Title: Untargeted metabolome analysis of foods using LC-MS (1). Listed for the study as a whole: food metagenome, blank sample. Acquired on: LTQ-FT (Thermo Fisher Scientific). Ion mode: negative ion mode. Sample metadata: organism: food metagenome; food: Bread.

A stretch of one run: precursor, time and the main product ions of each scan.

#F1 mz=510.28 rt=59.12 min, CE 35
mz <- c(152.95, 171.03, 201.17, 281.47, 313.31, 380.32, 436.40, 437.45, 474.26)
intensity <- c(30, 12, 3, 7, 17, 3, 100, 7, 16)

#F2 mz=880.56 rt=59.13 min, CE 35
mz <- c(313.35, 327.23, 538.38, 821.60)
intensity <- c(7, 100, 80, 3)

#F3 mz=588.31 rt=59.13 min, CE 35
mz <- c(538.42)
intensity <- c(100)

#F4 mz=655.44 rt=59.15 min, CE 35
mz <- c(271.20, 291.58, 304.93, 324.56, 325.39, 327.16, 373.21, 395.08, 399.22, 445.40, 505.22, 539.70, 553.46, 557.14, 559.08, 568.45, 569.18, 571.28, 582.05, 607.08, 609.33, 619.20, 625.58, 637.30, 638.12)
intensity <- c(7, 6, 6, 4, 10, 100, 7, 8, 4, 5, 14, 6, 14, 25, 7, 7, 13, 7, 4, 3, 39, 34, 15, 60, 9)

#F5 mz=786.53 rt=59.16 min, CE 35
mz <- c(281.37, 283.38, 415.42, 417.17, 419.41, 437.32, 699.43)
intensity <- c(4, 7, 5, 7, 14, 5, 100)

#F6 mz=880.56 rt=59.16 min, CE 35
mz <- c(313.33, 327.21, 538.44, 821.48)
intensity <- c(6, 91, 100, 7)

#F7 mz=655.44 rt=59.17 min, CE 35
mz <- c(224.47, 285.16, 311.48, 327.20, 327.89, 329.20, 344.47, 373.28, 374.24, 407.13, 414.31, 446.26, 474.56, 492.84, 497.45, 531.14, 534.67, 538.10, 539.16, 551.92, 558.38, 560.08, 568.64, 585.50, 596.46, 610.20, 612.56, 613.50, 620.29, 638.35, 639.32)
intensity <- c(16, 10, 45, 100, 18, 24, 9, 89, 21, 11, 12, 13, 16, 17, 9, 24, 77, 11, 15, 9, 31, 17, 39, 25, 39, 41, 15, 18, 12, 37, 19)

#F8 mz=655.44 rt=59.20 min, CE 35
mz <- c(327.26, 451.45, 566.56, 573.45, 593.30, 595.42, 609.31, 617.03, 619.42, 620.20, 635.56, 637.17, 638.75)
intensity <- c(100, 9, 5, 3, 3, 8, 13, 3, 5, 3, 3, 7, 6)

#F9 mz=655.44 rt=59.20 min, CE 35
mz <- c(273.27, 277.19, 311.24, 324.95, 327.36, 328.59, 353.48, 395.57, 396.33, 431.43, 462.49, 497.52, 540.14, 552.60, 559.28, 581.47, 588.37, 597.23, 610.64, 611.67, 612.43, 619.97, 622.26, 625.44, 638.24, 639.37)
intensity <- c(8, 16, 5, 10, 33, 52, 16, 14, 6, 32, 5, 8, 58, 4, 30, 34, 23, 40, 9, 6, 19, 28, 5, 37, 100, 12)

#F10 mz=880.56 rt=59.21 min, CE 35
mz <- c(313.47, 327.30, 538.37, 552.24, 821.39)
intensity <- c(8, 96, 100, 3, 4)

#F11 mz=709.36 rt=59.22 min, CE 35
mz <- c(265.11, 283.17, 311.15, 381.15, 476.33, 477.33, 494.30, 495.37, 592.21, 593.22)
intensity <- c(8, 23, 10, 100, 5, 4, 9, 5, 24, 13)

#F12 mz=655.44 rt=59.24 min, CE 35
mz <- c(251.18, 327.34, 339.40, 521.58, 539.34, 583.41, 595.12, 609.21, 637.38)
intensity <- c(4, 100, 3, 5, 6, 3, 4, 8, 11)

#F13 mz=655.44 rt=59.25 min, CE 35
mz <- c(209.16, 311.07, 325.41, 327.45, 431.59, 452.43, 467.21, 473.18, 478.80, 491.31, 513.34, 540.24, 552.45, 554.45, 565.92, 596.52, 597.17, 601.37, 605.92, 610.34, 613.35, 614.25, 619.13, 620.03, 621.33, 622.17, 626.81, 637.85, 638.75)
intensity <- c(7, 10, 15, 15, 15, 75, 14, 16, 9, 30, 23, 52, 28, 18, 33, 22, 62, 33, 25, 73, 17, 32, 15, 58, 9, 36, 62, 83, 100)

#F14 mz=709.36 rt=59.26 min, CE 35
mz <- c(265.20, 283.06, 311.19, 381.13, 476.24, 494.26, 592.19, 593.23)
intensity <- c(7, 25, 9, 100, 7, 10, 30, 8)

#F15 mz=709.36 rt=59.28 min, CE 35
mz <- c(265.19, 283.11, 311.04, 381.12, 476.28, 494.23, 495.25, 592.21, 593.29)
intensity <- c(9, 24, 11, 100, 8, 10, 4, 34, 8)

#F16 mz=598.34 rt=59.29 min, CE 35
mz <- c(467.37, 538.38, 552.45)
intensity <- c(4, 100, 6)

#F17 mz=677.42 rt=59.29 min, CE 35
mz <- c(233.05, 251.19, 261.21, 327.30, 331.31, 349.20)
intensity <- c(21, 9, 15, 100, 12, 73)

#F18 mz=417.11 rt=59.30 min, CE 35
mz <- c(283.07, 301.03, 311.18, 318.08, 319.19, 379.21, 381.18, 399.31)
intensity <- c(12, 7, 4, 6, 10, 3, 100, 4)

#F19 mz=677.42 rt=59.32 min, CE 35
mz <- c(229.29, 231.08, 233.13, 251.23, 261.10, 313.25, 327.29, 331.30, 349.19)
intensity <- c(4, 4, 19, 12, 14, 4, 100, 9, 100)

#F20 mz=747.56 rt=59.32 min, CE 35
mz <- c(687.55)
intensity <- c(100)

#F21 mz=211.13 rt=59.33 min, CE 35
mz <- c(167.06, 183.11, 193.16)
intensity <- c(11, 100, 31)

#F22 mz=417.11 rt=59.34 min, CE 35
mz <- c(283.10, 301.10, 311.03, 318.10, 319.04, 330.08, 379.09, 381.14, 399.24)
intensity <- c(12, 5, 4, 11, 9, 4, 3, 100, 4)

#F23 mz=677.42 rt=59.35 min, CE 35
mz <- c(233.08, 251.11, 261.11, 313.21, 327.33, 331.30, 349.17)
intensity <- c(19, 8, 11, 4, 100, 11, 85)

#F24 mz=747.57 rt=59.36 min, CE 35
mz <- c(687.55)
intensity <- c(100)

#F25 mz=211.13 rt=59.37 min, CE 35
mz <- c(167.09, 183.08, 193.18)
intensity <- c(10, 100, 32)

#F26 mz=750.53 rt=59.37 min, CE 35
mz <- c(690.39)
intensity <- c(100)

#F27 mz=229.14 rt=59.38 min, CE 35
mz <- c(125.05, 127.06, 155.16, 165.05, 167.19, 183.06, 185.21, 209.12, 211.10)
intensity <- c(16, 13, 12, 7, 8, 9, 4, 43, 100)

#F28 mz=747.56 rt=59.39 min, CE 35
mz <- c(687.62)
intensity <- c(100)

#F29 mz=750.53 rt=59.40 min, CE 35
mz <- c(690.38)
intensity <- c(100)

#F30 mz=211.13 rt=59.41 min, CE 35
mz <- c(165.12, 167.11, 183.10, 193.17)
intensity <- c(3, 9, 100, 31)

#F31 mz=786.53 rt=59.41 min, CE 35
mz <- c(281.35, 283.39, 416.38, 417.34, 418.40, 419.37, 420.28, 437.04, 699.45, 700.51)
intensity <- c(4, 6, 3, 7, 4, 16, 5, 5, 94, 100)

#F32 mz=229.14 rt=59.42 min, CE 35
mz <- c(96.95, 125.07, 127.09, 155.17, 165.12, 167.17, 171.13, 183.18, 185.14, 193.19, 209.18, 211.12)
intensity <- c(3, 15, 14, 15, 5, 12, 4, 6, 4, 3, 48, 100)

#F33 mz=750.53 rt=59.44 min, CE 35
mz <- c(689.82, 690.50)
intensity <- c(20, 100)

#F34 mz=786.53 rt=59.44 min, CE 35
mz <- c(281.18, 283.30, 417.28, 418.35, 419.33, 437.21, 699.46, 700.41)
intensity <- c(4, 4, 8, 3, 15, 4, 100, 78)

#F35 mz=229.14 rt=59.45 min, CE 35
mz <- c(125.09, 127.05, 155.15, 165.12, 167.11, 171.11, 183.17, 185.17, 209.16, 211.13)
intensity <- c(13, 10, 12, 3, 11, 4, 9, 5, 39, 100)

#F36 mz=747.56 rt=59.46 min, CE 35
mz <- c(687.71, 688.62)
intensity <- c(18, 100)

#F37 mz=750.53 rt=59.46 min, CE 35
mz <- c(385.33, 690.77, 691.50, 713.53, 715.43)
intensity <- c(3, 45, 100, 4, 6)

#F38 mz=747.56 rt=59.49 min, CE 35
mz <- c(687.56, 688.65)
intensity <- c(13, 100)

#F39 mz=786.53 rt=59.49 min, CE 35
mz <- c(281.41, 283.49, 415.21, 417.29, 419.29, 699.47, 700.52)
intensity <- c(4, 5, 4, 7, 10, 100, 50)

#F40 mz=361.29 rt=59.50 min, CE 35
mz <- c(209.10, 219.27, 221.13, 229.21, 245.29, 247.23, 319.32, 333.37, 343.29)
intensity <- c(7, 8, 71, 9, 24, 100, 4, 12, 15)
